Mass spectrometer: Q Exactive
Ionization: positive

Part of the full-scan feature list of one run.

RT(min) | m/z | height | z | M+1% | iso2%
8.39 | 276.071 | 1.4e5 | - | - | -
8.39 | 244.081 | 1.4e5 | - | - | -
8.39 | 305.097 | 1.3e5 | - | - | -
8.39 | 332.075 | 1.3e5 | - | - | -
8.39 | 202.071 | 1.1e5 | - | - | -
8.39 | 225.090 | 9.1e4 | - | - | -
8.39 | 353.087 | 8.2e4 | - | - | -
8.39 | 181.008 | 7.9e4 | - | - | -
8.39 | 119.034 | 7.2e4 | - | - | -
8.39 | 304.066 | 6.8e4 | - | - | -
8.39 | 371.110 | 6.6e4 | - | - | -
8.39 | 270.043 | 6.0e4 | - | - | -
8.39 | 142.050 | 5.6e4 | - | - | -
8.39 | 330.129 | 5.6e4 | - | - | -
8.41 | 160.024 | 3.5e5 | - | - | -
8.41 | 333.093 | 1.7e5 | - | - | -
8.41 | 235.092 | 1.5e5 | - | - | -
8.41 | 428.120 | 1.4e5 | - | - | -
8.41 | 164.056 | 1.2e5 | - | - | -
8.41 | 228.123 | 8.3e4 | - | - | -
8.41 | 472.110 | 8.2e4 | - | - | -
8.41 | 232.093 | 7.9e4 | - | - | -
8.41 | 391.099 | 7.0e4 | - | - | -
8.41 | 187.041 | 5.7e4 | - | - | -
8.41 | 112.039 | 5.3e4 | - | - | -
8.41 | 212.079 | 4.7e4 | - | - | -
8.43 | 130.050 | 3.4e5 | - | - | -
8.43 | 354.084 | 3.1e5 | - | - | -
8.43 | 308.090 | 2.9e5 | - | - | -
8.43 | 401.214 | 2.8e5 | - | - | -
8.43 | 278.087 | 2.2e5 | - | - | -
8.43 | 325.031 | 2.0e5 | - | - | -
8.43 | 318.027 | 1.4e5 | - | - | -
8.43 | 320.078 | 1.3e5 | - | - | -
8.43 | 200.017 | 1.2e5 | - | - | -
8.43 | 190.071 | 1.1e5 | - | - | -
8.43 | 372.094 | 1.1e5 | - | - | -
8.43 | 353.099 | 1.1e5 | - | - | -
8.43 | 318.062 | 6.7e4 | - | - | -
8.43 | 277.103 | 6.4e4 | - | - | -
8.43 | 126.019 | 6.1e4 | - | - | -
8.43 | 374.155 | 5.8e4 | - | - | -
8.43 | 400.244 | 4.5e4 | - | - | -
8.46 | 230.006 | 2.0e5 | - | - | -
8.46 | 201.016 | 9.3e4 | - | - | -
8.46 | 231.030 | 6.5e4 | - | - | -
8.46 | 295.113 | 6.1e4 | - | - | -
8.46 | 324.035 | 5.6e4 | - | - | -
8.48 | 257.077 | 3.6e5 | - | - | -
8.48 | 376.065 | 2.5e5 | - | - | -
8.48 | 268.102 | 1.8e5 | - | - | -
8.48 | 371.058 | 1.6e5 | - | - | -
8.48 | 166.090 | 1.5e5 | - | - | -
8.48 | 255.058 | 1.2e5 | - | - | -
8.48 | 291.068 | 1.1e5 | - | - | -
8.48 | 359.039 | 9.2e4 | - | - | -
8.48 | 231.061 | 7.7e4 | - | - | -
8.48 | 257.027 | 6.1e4 | - | - | -
8.51 | 322.106 | 2.2e5 | - | - | -
8.51 | 233.027 | 1.4e5 | - | - | -
8.51 | 346.124 | 1.3e5 | - | - | -
8.51 | 331.077 | 1.2e5 | - | - | -
8.51 | 319.063 | 1.1e5 | - | - | -
8.51 | 338.071 | 1.1e5 | - | - | -
8.51 | 342.060 | 1.0e5 | - | - | -
8.51 | 325.110 | 1.0e5 | - | - | -
8.51 | 274.067 | 9.8e4 | - | - | -
8.51 | 339.103 | 9.7e4 | - | - | -
8.51 | 187.071 | 8.2e4 | - | - | -
8.51 | 301.053 | 6.8e4 | - | - | -
8.51 | 128.071 | 6.8e4 | - | - | -
8.53 | 147.029 | 4.4e5 | - | - | -
8.53 | 234.077 | 4.3e5 | - | - | -
8.53 | 215.066 | 3.7e5 | - | - | -
8.53 | 176.055 | 3.4e5 | - | - | -
8.53 | 221.113 | 3.1e5 | - | - | -
8.53 | 248.017 | 2.5e5 | - | - | -
8.53 | 366.119 | 2.3e5 | - | - | -
8.53 | 202.035 | 2.2e5 | - | - | -
8.53 | 290.055 | 2.2e5 | - | - | -
8.53 | 307.081 | 1.9e5 | - | - | -
8.53 | 256.263 | 1.8e5 | - | - | -
8.53 | 189.051 | 1.5e5 | - | - | -
8.53 | 329.005 | 1.5e5 | - | - | -
8.53 | 293.097 | 1.4e5 | - | - | -
8.53 | 167.045 | 1.3e5 | - | - | -
8.53 | 377.049 | 1.3e5 | - | - | -
8.53 | 79.228 | 1.3e5 | - | - | -
8.53 | 293.084 | 1.3e5 | - | - | -
8.53 | 389.056 | 1.3e5 | - | - | -
8.53 | 386.049 | 1.2e5 | - | - | -
8.53 | 219.061 | 1.2e5 | - | - | -
8.53 | 163.071 | 1.1e5 | - | - | -
8.53 | 607.059 | 1.1e5 | - | - | -
8.53 | 399.129 | 1.1e5 | - | - | -
8.53 | 158.045 | 1.1e5 | - | - | -
8.53 | 273.069 | 1.1e5 | - | - | -
8.53 | 115.062 | 1.1e5 | - | - | -
8.53 | 468.134 | 1.0e5 | - | - | -
8.53 | 284.098 | 1.0e5 | - | - | -
8.53 | 258.044 | 1.0e5 | - | - | -
8.53 | 289.040 | 1.0e5 | - | - | -
8.53 | 250.051 | 9.6e4 | - | - | -
8.53 | 194.066 | 9.4e4 | - | - | -
8.53 | 381.094 | 9.1e4 | - | - | -
8.53 | 131.045 | 6.8e4 | - | - | -
8.53 | 79.672 | 6.6e4 | - | - | -
8.53 | 251.051 | 5.2e4 | - | - | -
8.56 | 280.102 | 4.5e5 | - | - | -
8.56 | 179.041 | 4.5e5 | - | - | -
8.56 | 178.035 | 4.1e5 | - | - | -
8.56 | 285.046 | 3.8e5 | - | - | -
8.56 | 501.053 | 3.7e5 | - | - | -
8.56 | 400.125 | 3.7e5 | - | - | -
8.56 | 410.109 | 3.5e5 | - | - | -
8.56 | 231.097 | 3.2e5 | - | - | -
8.56 | 194.102 | 3.1e5 | - | - | -
8.56 | 329.118 | 3.1e5 | - | - | -
8.56 | 180.087 | 3.0e5 | - | - | -
8.56 | 393.049 | 3.0e5 | - | - | -
8.56 | 128.034 | 2.8e5 | - | - | -
8.56 | 162.040 | 2.7e5 | - | - | -
8.56 | 111.008 | 2.6e5 | - | - | -
8.56 | 129.018 | 2.6e5 | - | - | -
8.56 | 84.044 | 2.5e5 | - | - | -
8.56 | 157.013 | 2.4e5 | - | - | -
8.56 | 162.076 | 2.2e5 | - | - | -
8.56 | 266.087 | 2.1e5 | - | - | -
8.56 | 314.084 | 2.0e5 | - | - | -
8.56 | 364.067 | 1.5e5 | - | - | -
8.56 | 189.985 | 1.5e5 | - | - | -
8.56 | 344.041 | 1.5e5 | - | - | -
8.56 | 175.024 | 1.4e5 | - | - | -
8.56 | 213.094 | 1.4e5 | - | - | -
8.56 | 658.066 | 1.3e5 | - | - | -
8.56 | 79.007 | 1.3e5 | - | - | -
8.56 | 159.040 | 1.3e5 | - | - | -
8.56 | 161.092 | 1.1e5 | - | - | -
8.56 | 415.119 | 1.1e5 | - | - | -
8.56 | 301.078 | 1.1e5 | - | - | -
8.56 | 662.060 | 1.1e5 | - | - | -
8.56 | 347.059 | 1.0e5 | - | - | -
8.56 | 250.988 | 1.0e5 | - | - | -
8.56 | 438.087 | 9.6e4 | - | - | -
8.56 | 140.034 | 9.6e4 | - | - | -
8.56 | 128.143 | 9.0e4 | - | - | -
8.56 | 230.113 | 8.8e4 | - | - | -
8.56 | 398.092 | 8.5e4 | - | - | -
8.56 | 180.050 | 8.3e4 | - | - | -
8.56 | 223.092 | 7.0e4 | - | - | -
8.56 | 438.104 | 6.7e4 | - | - | -
8.56 | 255.119 | 6.3e4 | - | - | -
8.56 | 126.055 | 4.9e4 | - | - | -
8.58 | 707.074 | 4.7e5 | - | - | -
8.58 | 177.043 | 4.6e5 | - | - | -
8.58 | 497.059 | 4.5e5 | - | - | -
8.58 | 189.196 | 3.9e5 | - | - | -
8.58 | 132.105 | 3.4e5 | - | - | -
8.58 | 391.053 | 3.2e5 | - | - | -
8.58 | 327.103 | 3.0e5 | - | - | -
8.58 | 287.043 | 2.6e5 | - | - | -
8.58 | 382.134 | 2.5e5 | - | - | -
8.58 | 442.059 | 2.5e5 | - | - | -
8.58 | 283.049 | 2.2e5 | - | - | -
8.58 | 503.050 | 2.1e5 | - | - | -
8.58 | 660.062 | 2.1e5 | - | - | -
8.58 | 721.054 | 2.0e5 | - | - | -
8.58 | 450.047 | 2.0e5 | - | - | -
8.58 | 395.047 | 1.7e5 | - | - | -
8.58 | 264.088 | 1.6e5 | - | - | -
8.58 | 554.056 | 1.6e5 | - | - | -
8.58 | 605.061 | 1.5e5 | - | - | -
8.58 | 181.038 | 1.5e5 | - | - | -
8.58 | 285.083 | 1.5e5 | - | - | -
8.58 | 613.152 | 1.5e5 | - | - | -
8.58 | 248.040 | 1.5e5 | - | - | -
8.58 | 495.062 | 1.4e5 | - | - | -
8.58 | 373.208 | 1.4e5 | - | - | -
8.58 | 310.124 | 1.3e5 | - | - | -
8.58 | 121.063 | 1.3e5 | - | - | -
8.58 | 292.114 | 1.3e5 | - | - | -
8.58 | 415.028 | 1.3e5 | - | - | -
8.58 | 552.059 | 1.2e5 | - | - | -
8.58 | 328.114 | 1.2e5 | - | - | -
8.58 | 79.451 | 1.1e5 | - | - | -
8.58 | 656.068 | 1.1e5 | - | - | -
8.58 | 409.113 | 1.1e5 | - | - | -
8.58 | 229.082 | 1.0e5 | - | - | -
8.58 | 144.066 | 1.0e5 | - | - | -
8.58 | 405.136 | 9.1e4 | - | - | -
8.58 | 307.065 | 8.8e4 | - | - | -
8.58 | 422.109 | 8.7e4 | - | - | -
8.58 | 113.035 | 7.9e4 | - | - | -
8.58 | 437.010 | 7.8e4 | - | - | -
8.58 | 342.103 | 7.3e4 | - | - | -
8.58 | 430.229 | 7.0e4 | - | - | -
8.61 | 274.091 | 3.8e5 | - | - | -
8.61 | 332.146 | 3.6e5 | - | - | -
8.61 | 375.198 | 3.6e5 | - | - | -
8.61 | 316.119 | 2.6e5 | - | - | -
8.61 | 157.074 | 2.1e5 | - | - | -
8.61 | 158.154 | 1.8e5 | - | - | -
8.61 | 143.057 | 1.6e5 | - | - | -
8.61 | 317.181 | 1.3e5 | - | - | -
8.61 | 95.060 | 8.0e4 | - | - | -
8.61 | 387.144 | 6.5e4 | - | - | -
8.63 | 164.091 | 3.1e5 | - | - | -
8.63 | 194.085 | 3.0e5 | - | - | -
8.63 | 409.076 | 2.9e5 | - | - | -
8.63 | 117.114 | 2.7e5 | - | - | -
8.63 | 276.088 | 2.5e5 | - | - | -
8.63 | 88.112 | 2.2e5 | - | - | -
8.63 | 412.115 | 2.1e5 | - | - | -
8.63 | 323.108 | 2.0e5 | - | - | -
8.63 | 173.201 | 1.9e5 | - | - | -
8.63 | 153.090 | 1.8e5 | - | - | -
8.63 | 292.102 | 1.8e5 | - | - | -
8.63 | 265.066 | 1.5e5 | - | - | -
8.63 | 512.106 | 1.2e5 | - | - | -
8.63 | 159.051 | 1.1e5 | - | - | -
8.63 | 433.331 | 1.1e5 | - | - | -
8.63 | 167.092 | 1.0e5 | - | - | -
8.63 | 72.081 | 8.7e4 | - | - | -
8.66 | 343.153 | 3.6e5 | 1 | 20 | -
8.66 | 322.124 | 2.0e5 | - | - | -
8.66 | 394.134 | 1.9e5 | - | - | -
8.66 | 256.984 | 1.0e5 | - | - | -
8.66 | 247.973 | 9.3e4 | - | - | -
8.66 | 75.055 | 8.5e4 | - | - | -
8.66 | 88.060 | 7.2e4 | - | - | -
8.66 | 284.196 | 6.3e4 | - | - | -
8.66 | 157.097 | 6.0e4 | - | - | -
8.66 | 152.047 | 5.7e4 | - | - | -
8.68 | 310.113 | 4.6e5 | - | - | -
8.68 | 135.096 | 2.7e5 | - | - | -
8.68 | 170.129 | 1.2e5 | - | - | -
8.68 | 258.140 | 1.1e5 | - | - | -
8.68 | 161.165 | 8.7e4 | - | - | -
8.68 | 241.154 | 8.1e4 | - | - | -
8.68 | 424.115 | 4.0e4 | - | - | -
8.70 | 98.984 | 2.0e5 | - | - | -
8.70 | 258.087 | 1.6e5 | - | - | -
8.73 | 332.095 | 1.9e5 | - | - | -
8.73 | 159.077 | 9.3e4 | - | - | -
8.73 | 257.673 | 8.8e4 | - | - | -
8.73 | 239.149 | 8.7e4 | - | - | -
8.73 | 401.136 | 8.1e4 | - | - | -
8.73 | 178.159 | 8.0e4 | - | - | -
8.73 | 166.062 | 8.0e4 | - | - | -
8.73 | 376.076 | 6.7e4 | - | - | -
8.73 | 258.546 | 6.3e4 | - | - | -
8.73 | 236.998 | 4.8e4 | - | - | -
8.73 | 186.124 | 4.5e4 | - | - | -
8.75 | 402.132 | 3.8e5 | - | - | -
8.75 | 515.213 | 1.2e5 | - | - | -
8.75 | 296.065 | 1.2e5 | - | - | -
8.75 | 316.162 | 1.1e5 | - | - | -
8.75 | 366.132 | 1.1e5 | - | - | -
8.75 | 132.051 | 5.9e4 | - | - | -
8.75 | 449.336 | 5.4e4 | - | - | -
8.75 | 151.097 | 5.3e4 | - | - | -
8.75 | 537.166 | 5.1e4 | - | - | -
8.75 | 216.086 | 4.8e4 | - | - | -
8.75 | 138.055 | 4.5e4 | - | - | -
8.78 | 460.110 | 1.7e5 | - | - | -
8.78 | 165.051 | 9.9e4 | - | - | -
8.78 | 266.114 | 8.5e4 | - | - | -
8.78 | 311.116 | 6.9e4 | - | - | -
8.78 | 120.044 | 5.0e4 | - | - | -
8.78 | 463.144 | 4.6e4 | - | - | -
8.80 | 499.216 | 3.2e5 | 1 | 30 | -
8.80 | 176.092 | 2.3e5 | - | - | -
8.80 | 71.073 | 1.5e5 | - | - | -
8.80 | 217.129 | 6.6e4 | - | - | -
8.80 | 138.091 | 6.3e4 | - | - | -
8.80 | 457.157 | 6.3e4 | - | - | -
8.80 | 465.065 | 5.3e4 | - | - | -
8.80 | 473.264 | 4.5e4 | - | - | -
8.83 | 258.217 | 3.3e5 | - | - | -
8.83 | 175.072 | 2.0e5 | 1 | 21 | -
8.83 | 284.106 | 1.3e5 | - | - | -
8.83 | 355.068 | 1.3e5 | - | - | -
8.83 | 122.071 | 8.8e4 | - | - | -
8.83 | 91.058 | 7.5e4 | - | - | -
8.83 | 176.080 | 5.7e4 | - | - | -
8.83 | 248.076 | 5.1e4 | - | - | -
8.83 | 93.059 | 5.0e4 | - | - | -
8.83 | 440.914 | 4.4e4 | - | - | -
8.83 | 150.027 | 4.1e4 | - | - | -
8.85 | 148.043 | 2.4e5 | - | - | -
8.85 | 294.108 | 2.2e5 | - | - | -
8.85 | 362.083 | 1.0e5 | - | - | -
8.85 | 301.100 | 5.0e4 | - | - | -
8.85 | 459.113 | 4.3e4 | - | - | -
8.88 | 154.057 | 4.1e5 | - | - | -
8.88 | 119.045 | 1.7e5 | - | - | -
8.88 | 285.104 | 1.6e5 | - | - | -
8.88 | 89.034 | 1.4e5 | - | - | -
8.88 | 291.082 | 8.3e4 | - | - | -
8.88 | 274.273 | 5.2e4 | - | - | -
8.90 | 237.108 | 3.5e5 | - | - | -
8.90 | 405.208 | 2.7e5 | 1 | 26 | -
8.90 | 309.129 | 1.8e5 | - | - | -
8.90 | 296.097 | 1.5e5 | - | - | -
8.90 | 688.112 | 1.2e5 | - | - | -
8.90 | 367.094 | 9.4e4 | - | - | -
8.90 | 402.093 | 9.3e4 | - | - | -
8.90 | 176.139 | 8.6e4 | - | - | -
8.90 | 347.058 | 6.3e4 | - | - | -
8.90 | 414.064 | 6.1e4 | - | - | -
8.90 | 230.006 | 6.0e4 | - | - | -
8.90 | 144.048 | 5.7e4 | - | - | -
8.90 | 211.019 | 5.5e4 | - | - | -
8.90 | 120.044 | 4.8e4 | - | - | -
8.90 | 454.037 | 4.6e4 | - | - | -
8.90 | 143.056 | 4.5e4 | - | - | -
8.90 | 436.342 | 4.4e4 | - | - | -
8.93 | 255.008 | 1.0e5 | - | - | -
8.93 | 280.102 | 9.7e4 | - | - | -
8.93 | 178.059 | 3.9e4 | - | - | -
8.95 | 177.051 | 1.6e5 | - | - | -
8.95 | 432.055 | 1.1e5 | - | - | -
8.98 | 409.089 | 2.1e5 | - | - | -
8.98 | 164.067 | 1.6e5 | - | - | -
8.98 | 129.139 | 6.5e4 | - | - | -
9.00 | 427.099 | 2.1e5 | - | - | -
9.00 | 154.100 | 1.2e5 | - | - | -
9.00 | 392.062 | 7.2e4 | - | - | -
9.00 | 164.144 | 6.0e4 | - | - | -
9.00 | 309.227 | 5.3e4 | - | - | -
9.00 | 449.081 | 4.6e4 | - | - | -
9.02 | 123.040 | 1.9e5 | - | - | -
9.02 | 431.059 | 6.5e4 | - | - | -
9.02 | 190.050 | 5.8e4 | - | - | -
9.02 | 280.136 | 4.7e4 | - | - | -
9.05 | 205.130 | 4.4e5 | - | - | -
9.05 | 191.040 | 3.5e5 | - | - | -
9.05 | 277.102 | 2.7e5 | - | - | -
9.07 | 315.114 | 3.5e5 | - | - | -
9.07 | 358.163 | 3.4e5 | - | - | -
9.07 | 130.028 | 8.1e4 | - | - | -
9.10 | 151.048 | 4.6e5 | - | - | -
9.10 | 146.165 | 3.6e5 | - | - | -
9.10 | 323.094 | 3.2e5 | - | - | -
9.10 | 152.032 | 2.3e5 | - | - | -
9.10 | 345.077 | 1.9e5 | - | - | -
9.12 | 130.059 | 4.0e5 | - | - | -
9.12 | 130.038 | 3.2e5 | - | - | -
9.12 | 147.064 | 2.9e5 | - | - | -
9.12 | 174.087 | 1.1e5 | - | - | -
9.15 | 75.031 | 2.2e5 | - | - | -
9.15 | 112.039 | 1.7e5 | - | - | -
9.15 | 461.184 | 1.2e5 | - | - | -
9.17 | 686.097 | 4.1e5 | - | - | -
9.17 | 126.022 | 2.1e5 | - | - | -
9.17 | 272.171 | 2.0e5 | - | - | -
9.17 | 80.049 | 1.3e5 | - | - | -
9.17 | 331.093 | 1.3e5 | - | - | -
9.17 | 72.044 | 9.4e4 | - | - | -
9.20 | 143.057 | 2.0e5 | - | - | -
9.20 | 235.634 | 1.9e5 | - | - | -
9.22 | 73.790 | 2.9e5 | - | - | -
9.22 | 113.107 | 1.7e5 | - | - | -
9.22 | 73.789 | 1.3e5 | - | - | -
9.24 | 129.894 | 3.5e5 | - | - | -
9.24 | 146.888 | 2.8e5 | - | - | -
9.24 | 147.062 | 2.3e5 | - | - | -
9.24 | 147.094 | 2.3e5 | - | - | -
9.24 | 147.056 | 2.2e5 | - | - | -
9.24 | 335.061 | 2.0e5 | - | - | -
9.24 | 81.045 | 1.2e5 | - | - | -
9.24 | 190.107 | 1.2e5 | - | - | -
9.27 | 848.132 | 4.0e5 | - | - | -
9.27 | 332.561 | 3.9e5 | - | - | -
9.27 | 123.055 | 3.9e5 | - | - | -
9.27 | 147.090 | 3.2e5 | - | - | -
9.27 | 146.981 | 3.1e5 | - | - | -
9.29 | 147.059 | 4.5e5 | - | - | -
9.29 | 492.115 | 4.2e5 | - | - | -
9.32 | 483.109 | 2.7e5 | - | - | -
9.32 | 442.099 | 1.4e5 | - | - | -
9.32 | 73.028 | 1.2e5 | - | - | -
9.32 | 194.117 | 1.2e5 | - | - | -
9.32 | 370.097 | 1.2e5 | - | - | -
9.34 | 157.061 | 3.9e5 | - | - | -
9.34 | 173.056 | 1.3e5 | - | - | -
9.34 | 389.011 | 1.1e5 | - | - | -
9.34 | 98.024 | 8.2e4 | - | - | -
9.37 | 361.182 | 3.7e5 | - | - | -
9.37 | 395.027 | 2.5e5 | - | - | -
9.37 | 473.119 | 2.2e5 | - | - | -
9.37 | 372.044 | 2.2e5 | - | - | -
9.37 | 588.086 | 2.0e5 | - | - | -
9.37 | 364.557 | 1.9e5 | - | - | -
9.37 | 146.045 | 1.9e5 | - | - | -
9.37 | 312.092 | 1.7e5 | - | - | -
9.37 | 386.092 | 1.5e5 | - | - | -
9.37 | 399.033 | 1.4e5 | - | - | -
9.37 | 259.092 | 7.9e4 | - | - | -
9.37 | 366.066 | 7.6e4 | - | - | -
